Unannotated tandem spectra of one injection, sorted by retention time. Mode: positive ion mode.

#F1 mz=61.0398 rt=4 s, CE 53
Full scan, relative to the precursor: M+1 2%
51.1470,2.2
56.2842,2.1
59.1667,1.9
61.0401,100.0

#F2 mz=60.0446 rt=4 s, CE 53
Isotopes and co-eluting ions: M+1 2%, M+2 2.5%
55.8170,1.2
60.0448,100.0

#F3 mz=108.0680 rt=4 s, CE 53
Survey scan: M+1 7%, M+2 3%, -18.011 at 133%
63.1088,99.1
65.2144,88.7
72.6355,97.1
101.2432,100.0

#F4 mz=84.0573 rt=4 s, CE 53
54.2588,36.0
56.0500,100.0
72.6216,35.9
76.5394,43.9
81.1412,40.0

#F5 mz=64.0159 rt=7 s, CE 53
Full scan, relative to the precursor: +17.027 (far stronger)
50.3879,83.3
60.7954,100.0

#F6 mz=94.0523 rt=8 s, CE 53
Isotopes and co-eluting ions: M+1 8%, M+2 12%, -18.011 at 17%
61.7956,93.6
78.4297,100.0

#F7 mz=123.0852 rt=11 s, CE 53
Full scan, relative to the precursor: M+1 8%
80.0495,11.9
92.9828,7.6
113.8643,7.5
123.0858,100.0

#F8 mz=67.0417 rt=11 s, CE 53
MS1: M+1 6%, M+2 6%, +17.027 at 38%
57.3629,100.0

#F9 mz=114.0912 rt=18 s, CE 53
70.2531,46.1
114.0917,100.0

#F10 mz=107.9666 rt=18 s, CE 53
73.9414,92.1
85.0591,94.9
102.9867,100.0

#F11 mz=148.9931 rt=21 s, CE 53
53.2023,91.4
55.2733,90.8
55.9220,84.4
55.9247,83.7
58.1807,97.8
90.2527,95.8
92.4885,100.0

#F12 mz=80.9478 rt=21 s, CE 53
53.9979,14.2
54.0343,100.0
54.5644,5.1
69.6057,4.7

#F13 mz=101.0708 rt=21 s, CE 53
58.0292,20.8
59.0326,13.4
60.0448,100.0
94.9612,8.9

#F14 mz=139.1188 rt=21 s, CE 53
55.5636,92.9
71.3493,100.0

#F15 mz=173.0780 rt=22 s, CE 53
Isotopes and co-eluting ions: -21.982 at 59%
57.8415,100.0
62.6805,96.2
86.0968,98.5

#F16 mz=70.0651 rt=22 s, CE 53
70.0654,100.0

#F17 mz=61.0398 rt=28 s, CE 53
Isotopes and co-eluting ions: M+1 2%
50.4189,1.7
52.7180,1.5
61.0401,100.0

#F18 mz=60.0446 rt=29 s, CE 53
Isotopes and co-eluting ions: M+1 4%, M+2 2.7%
57.9503,1.1
60.0448,100.0

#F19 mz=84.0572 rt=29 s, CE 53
53.0209,30.0
56.0499,100.0
56.9141,29.0

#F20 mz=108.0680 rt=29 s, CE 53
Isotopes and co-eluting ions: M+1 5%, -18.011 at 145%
56.2674,82.3
65.1108,100.0
69.3619,82.4

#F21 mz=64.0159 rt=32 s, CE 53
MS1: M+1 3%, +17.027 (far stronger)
51.7774,100.0

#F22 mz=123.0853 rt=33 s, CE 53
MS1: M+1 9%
80.0497,19.6
95.0611,10.4
95.0688,11.6
123.0858,100.0

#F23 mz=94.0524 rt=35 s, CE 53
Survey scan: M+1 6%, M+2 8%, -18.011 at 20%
58.2443,53.9
85.8575,67.1
91.9517,100.0

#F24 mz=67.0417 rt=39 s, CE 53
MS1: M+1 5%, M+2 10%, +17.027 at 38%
53.6462,100.0

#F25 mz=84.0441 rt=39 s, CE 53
56.0499,17.6
84.0447,100.0

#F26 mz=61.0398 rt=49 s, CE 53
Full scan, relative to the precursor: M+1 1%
61.0401,100.0

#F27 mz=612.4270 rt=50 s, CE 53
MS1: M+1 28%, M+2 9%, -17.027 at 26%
77.9339,72.5
115.9097,78.6
211.1423,86.0
504.1023,100.0

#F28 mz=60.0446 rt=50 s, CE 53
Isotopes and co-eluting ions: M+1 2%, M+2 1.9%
60.0448,100.0
60.0812,22.0

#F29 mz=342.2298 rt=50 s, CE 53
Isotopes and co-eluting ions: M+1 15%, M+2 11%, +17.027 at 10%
57.0705,50.4
91.9481,100.0
91.9543,52.1
283.2636,55.9

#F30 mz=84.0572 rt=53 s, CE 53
51.0318,73.4
56.0498,100.0
63.9071,66.4

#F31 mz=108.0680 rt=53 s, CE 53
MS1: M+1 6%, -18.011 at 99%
56.9144,34.3
65.0653,38.9
67.9573,37.4
91.9502,100.0

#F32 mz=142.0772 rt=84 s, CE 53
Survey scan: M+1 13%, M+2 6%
95.1255,5.4
101.0795,8.3
115.0545,67.6
116.0582,10.6
142.0783,100.0

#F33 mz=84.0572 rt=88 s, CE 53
56.0500,100.0
69.8825,19.5
77.2998,21.9

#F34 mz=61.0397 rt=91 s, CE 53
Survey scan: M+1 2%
50.1101,2.2
50.8495,2.4
51.7365,2.0
61.0401,100.0

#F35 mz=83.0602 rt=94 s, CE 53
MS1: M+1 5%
56.0499,100.0

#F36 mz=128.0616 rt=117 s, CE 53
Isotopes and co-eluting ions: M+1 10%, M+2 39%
78.0464,4.6
90.0423,9.1
102.0466,13.2
128.0624,100.0

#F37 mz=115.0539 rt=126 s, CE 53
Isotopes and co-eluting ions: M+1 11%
56.0463,6.6
70.0654,8.2
74.0153,11.0
89.0388,15.7
115.0546,100.0

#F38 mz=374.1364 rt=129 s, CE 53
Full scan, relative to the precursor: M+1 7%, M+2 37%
54.4405,12.6
55.8033,11.0
58.3591,11.3
71.9256,12.5
77.9252,12.9
125.0156,100.0
266.4979,18.0

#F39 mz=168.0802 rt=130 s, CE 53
63.0233,4.4
89.0388,30.8
90.0467,12.2
100.9970,17.3
127.0127,100.0

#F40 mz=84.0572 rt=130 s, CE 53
50.4992,30.1
51.4091,32.5
55.1331,29.7
56.0500,100.0
65.4619,33.8
73.2189,31.3

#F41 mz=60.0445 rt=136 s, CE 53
50.1855,1.1
50.9284,1.0
60.0449,100.0

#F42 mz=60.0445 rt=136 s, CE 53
58.0248,100.0

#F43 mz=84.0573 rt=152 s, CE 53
56.0499,100.0
59.7975,24.5
67.8284,31.8
70.8046,28.2

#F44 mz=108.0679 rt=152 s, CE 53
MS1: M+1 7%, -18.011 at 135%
51.7432,96.0
84.6736,94.0
86.7002,100.0

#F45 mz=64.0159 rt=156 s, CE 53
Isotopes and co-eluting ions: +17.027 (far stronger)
61.3125,100.0

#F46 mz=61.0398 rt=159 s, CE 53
54.4899,2.1
61.0401,100.0

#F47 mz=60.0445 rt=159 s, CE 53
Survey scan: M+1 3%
52.6801,1.1
60.0448,100.0

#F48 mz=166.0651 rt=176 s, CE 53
59.0626,12.5
61.0021,11.5
89.0389,28.3
90.0467,10.8
98.9999,15.7
125.0157,100.0

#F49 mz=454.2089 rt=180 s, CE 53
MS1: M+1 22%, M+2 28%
91.9508,64.4
99.9253,26.4
125.0158,100.0
444.4380,33.2

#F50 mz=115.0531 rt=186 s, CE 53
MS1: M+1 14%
56.9417,6.5
65.0390,10.9
89.0388,20.1
115.0546,100.0

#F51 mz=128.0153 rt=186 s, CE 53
63.9212,8.7
78.0468,21.2
90.0422,38.1
102.0003,14.5
102.0466,66.3
128.0160,100.0

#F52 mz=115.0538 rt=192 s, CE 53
65.0387,10.3
70.0659,6.3
81.0692,7.1
89.0389,14.0
93.9685,8.0
115.0545,100.0

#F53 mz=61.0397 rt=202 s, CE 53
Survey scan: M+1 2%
61.0401,100.0

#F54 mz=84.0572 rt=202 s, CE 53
56.0499,100.0
72.8240,29.7
79.2061,29.6

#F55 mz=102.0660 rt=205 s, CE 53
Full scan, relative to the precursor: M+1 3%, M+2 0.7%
61.0401,100.0

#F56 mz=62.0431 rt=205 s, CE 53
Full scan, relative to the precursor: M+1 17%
56.5192,1.1
62.0434,100.0

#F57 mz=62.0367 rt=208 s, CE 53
62.0371,60.0
62.0434,100.0

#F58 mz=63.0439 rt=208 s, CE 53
50.3664,1.0
59.7581,1.0
63.0443,100.0

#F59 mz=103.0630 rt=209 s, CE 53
61.0401,100.0
62.0371,30.5
62.0434,48.3

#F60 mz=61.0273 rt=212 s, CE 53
61.0401,100.0

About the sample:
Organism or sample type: Rattus norvegicus
Mass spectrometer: Thermo Q Exactive Orbitrap
Study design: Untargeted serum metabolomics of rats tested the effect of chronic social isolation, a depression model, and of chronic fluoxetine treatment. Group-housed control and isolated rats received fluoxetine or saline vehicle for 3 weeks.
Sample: material: serum; health: chronic social isolation (depression model); time: 3 weeks treatment; treatment: vehicle (saline); chromatography: HILIC; SeQuant ZIC-HILIC (150 x 2.1mm,5um)
Data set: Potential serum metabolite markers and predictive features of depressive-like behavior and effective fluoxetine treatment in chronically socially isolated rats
